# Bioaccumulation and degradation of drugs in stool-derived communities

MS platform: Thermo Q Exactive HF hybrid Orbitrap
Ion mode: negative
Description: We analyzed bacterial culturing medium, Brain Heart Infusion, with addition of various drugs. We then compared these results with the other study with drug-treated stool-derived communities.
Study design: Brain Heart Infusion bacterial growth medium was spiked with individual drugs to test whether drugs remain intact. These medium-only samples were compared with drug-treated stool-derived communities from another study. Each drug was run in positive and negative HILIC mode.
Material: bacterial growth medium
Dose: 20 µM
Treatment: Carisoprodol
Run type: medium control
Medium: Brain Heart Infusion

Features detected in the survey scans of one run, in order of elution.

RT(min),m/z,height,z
2.45,61.987,7.9e5,-
2.45,302.136,7.4e5,-
2.45,259.049,7.3e5,-
2.45,277.119,7.2e5,1
2.45,191.019,6.1e5,-
2.45,304.134,5.5e5,-
2.45,78.985,4.2e5,-
2.45,274.093,3.6e5,-
2.45,219.077,3.5e5,-
2.45,257.114,3.5e5,-
2.45,156.093,3.3e5,-
2.45,243.062,2.8e5,-
2.45,371.230,2.7e5,-
2.45,427.256,2.5e5,-
2.45,316.115,2.5e5,-
2.45,362.175,2.5e5,-
2.45,158.045,2.4e5,-
2.45,218.067,2.4e5,-
2.45,429.199,2.3e5,-
2.45,345.131,2.3e5,-
2.45,287.968,2.2e5,-
2.45,793.412,2.1e5,-
2.45,301.177,2.0e5,-
2.45,442.267,2.0e5,-
2.45,357.215,1.9e5,-
2.45,284.045,1.8e5,-
2.45,246.062,1.8e5,-
2.45,315.120,1.4e5,-
2.45,338.111,1.4e5,-
2.45,217.013,1.4e5,-
2.45,233.930,1.4e5,-
2.46,445.183,8.3e5,1
2.46,756.395,7.7e5,1
2.46,187.941,7.2e5,-
2.46,366.180,7.2e5,1
2.46,510.267,6.3e5,1
2.46,232.931,3.8e5,1
2.46,363.178,3.3e5,-
2.46,409.246,2.6e5,-
2.46,617.277,2.5e5,1
2.46,229.937,2.4e5,-
2.46,367.136,2.1e5,-
2.46,249.019,2.0e5,-
2.46,175.024,2.0e5,-
2.46,267.010,1.9e5,-
2.46,356.066,1.8e5,-
2.46,332.998,1.6e5,-
2.46,217.083,1.5e5,-
2.46,142.050,1.3e6,-
2.46,322.114,7.7e5,-
2.46,272.162,4.9e5,-
2.46,376.188,3.9e5,-
2.46,459.199,2.4e5,-
2.46,470.262,2.1e5,-
2.46,272.024,1.8e5,-
2.46,447.225,1.4e5,-
2.46,444.197,1.4e5,-
2.47,279.135,8.0e5,1
2.47,177.040,4.5e5,-
2.47,117.928,3.5e5,-
2.47,236.093,3.0e5,-
2.47,319.097,2.8e5,-
2.47,144.077,2.7e5,-
2.47,501.200,2.4e5,-
2.47,323.102,2.0e5,-
2.47,314.136,2.0e5,-
2.47,105.018,1.7e5,-
2.47,425.160,1.5e5,-
2.47,392.183,1.4e5,-
2.47,358.199,1.3e5,-
2.47,400.220,1.3e5,-
2.48,221.093,1.4e6,-
2.48,365.120,1.0e6,-
2.48,305.081,9.8e5,-
2.48,409.147,9.2e5,-
2.48,245.096,4.5e5,-
2.48,201.957,4.3e5,-
2.48,134.046,4.2e5,-
2.48,401.157,4.1e5,-
2.48,88.039,3.5e5,-
2.48,333.130,3.0e5,-
2.48,284.162,2.8e5,-
2.48,131.045,2.7e5,-
2.48,444.246,2.0e5,-
2.48,170.045,2.0e5,-
2.48,657.326,1.9e5,-
2.48,488.273,1.8e5,-
2.48,114.933,1.7e5,-
2.48,224.067,1.5e5,-
2.48,141.066,1.5e5,-
2.48,143.034,1.2e6,-
2.48,131.034,5.6e5,-
2.48,297.070,4.6e5,-
2.48,226.065,4.6e5,1
2.48,149.045,4.2e5,-
2.48,294.052,3.2e5,1
2.48,85.029,2.1e5,-
2.48,260.104,1.7e5,-
2.48,394.191,1.5e5,-
2.49,129.936,6.7e5,-
